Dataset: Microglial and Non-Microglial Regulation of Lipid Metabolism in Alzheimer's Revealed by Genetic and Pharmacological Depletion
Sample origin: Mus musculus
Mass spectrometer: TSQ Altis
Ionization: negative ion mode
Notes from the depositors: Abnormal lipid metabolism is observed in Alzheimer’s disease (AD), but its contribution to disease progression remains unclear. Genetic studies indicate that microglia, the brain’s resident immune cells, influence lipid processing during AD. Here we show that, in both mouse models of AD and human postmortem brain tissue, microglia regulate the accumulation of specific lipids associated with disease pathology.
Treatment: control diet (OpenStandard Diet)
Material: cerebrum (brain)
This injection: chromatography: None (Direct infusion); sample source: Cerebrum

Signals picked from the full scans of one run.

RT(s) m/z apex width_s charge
2 617.8 8.3e4 5 -
4 634.1 6.9e4 6 -
5 780.9 8.8e4 17 -
5 690.0 7.1e4 30 -
5 696.9 6.7e4 5 -
5 965.3 6.4e4 18 -
6 873.1 7.3e4 4 -
6 805.2 6.8e4 5 -
6 882.0 6.7e4 11 -
6 895.6 6.0e4 6 -
6 731.3 6.0e4 6 -
6 972.1 5.2e4 10 -
6 842.7 5.2e4 6 -
6 991.8 4.4e4 7 -
6 671.6 8.4e4 6 -
6 696.4 8.1e4 8 -
6 699.2 7.5e4 12 -
6 942.9 7.4e4 8 -
6 619.8 7.1e4 7 -
6 642.4 6.9e4 16 -
6 763.7 6.5e4 6 -
6 802.5 6.0e4 26 -
6 962.8 5.9e4 13 -
6 830.9 5.6e4 6 -
6 913.7 5.4e4 7 -
6 962.1 4.9e4 13 -
6 949.9 4.6e4 5 -
7 678.9 1.3e5 8 -
7 989.1 8.5e4 5 -
7 851.3 8.3e4 5 -
7 879.9 8.2e4 8 -
7 825.7 7.8e4 7 -
7 725.3 7.7e4 6 -
7 788.3 7.1e4 8 -
7 958.4 6.9e4 10 -
7 985.3 6.5e4 7 -
7 618.2 6.4e4 6 -
7 771.8 6.2e4 10 -
7 941.0 6.0e4 4 -
7 627.1 5.3e4 6 -
7 879.0 3.8e4 8 -
8 733.4 7.5e4 22 -
8 631.8 6.7e4 10 -
8 983.9 6.7e4 7 -
8 952.0 5.4e4 6 -
8 975.2 5.4e4 9 -
8 673.3 5.1e4 6 -
8 967.4 5.1e4 6 -
8 759.4 4.2e4 4 -
9 815.3 9.3e4 5 -
9 776.0 8.3e4 3 -
9 691.8 7.8e4 36 -
9 849.9 7.5e4 21 -
9 714.5 6.8e4 6 -
9 661.7 6.8e4 15 -
9 692.7 6.6e4 12 -
9 903.1 5.1e4 27 -
9 867.3 4.4e4 15 1
9 982.9 4.1e4 12 -
10 721.5 8.8e4 6 -
10 786.7 7.4e4 12 -
10 735.5 7.1e4 25 -
10 807.2 7.0e4 5 -
10 906.9 6.5e4 10 -
10 906.1 6.4e4 9 -
10 893.8 6.4e4 15 -
10 947.1 6.3e4 6 1
10 932.4 6.2e4 25 -
10 952.5 6.0e4 6 -
10 944.3 5.6e4 5 -
10 959.2 5.5e4 9 -
10 988.6 5.3e4 10 -
10 922.1 5.1e4 10 -
10 855.5 9.5e4 13 -
10 707.8 8.4e4 6 -
10 951.0 7.1e4 11 -
10 789.2 6.9e4 7 -
10 989.6 6.6e4 5 1
10 783.7 6.4e4 3 -
10 695.5 5.9e4 10 -
10 916.6 5.9e4 4 -
10 874.9 5.3e4 15 -
10 841.2 5.0e4 7 -
10 909.7 4.4e4 8 -
10 998.0 4.0e4 9 -
11 612.3 1.0e5 4 -
11 657.6 7.7e4 10 -
11 652.6 7.6e4 10 -
11 629.7 7.5e4 5 -
11 858.1 7.0e4 12 -
11 958.8 6.3e4 6 -
11 942.6 6.3e4 6 -
11 743.6 6.0e4 6 -
11 934.6 5.9e4 10 -
11 939.0 5.0e4 11 1
12 694.2 8.0e4 5 -
12 628.7 7.5e4 9 -
12 884.3 7.0e4 18 -
12 851.0 6.6e4 7 -
12 993.4 6.3e4 7 -
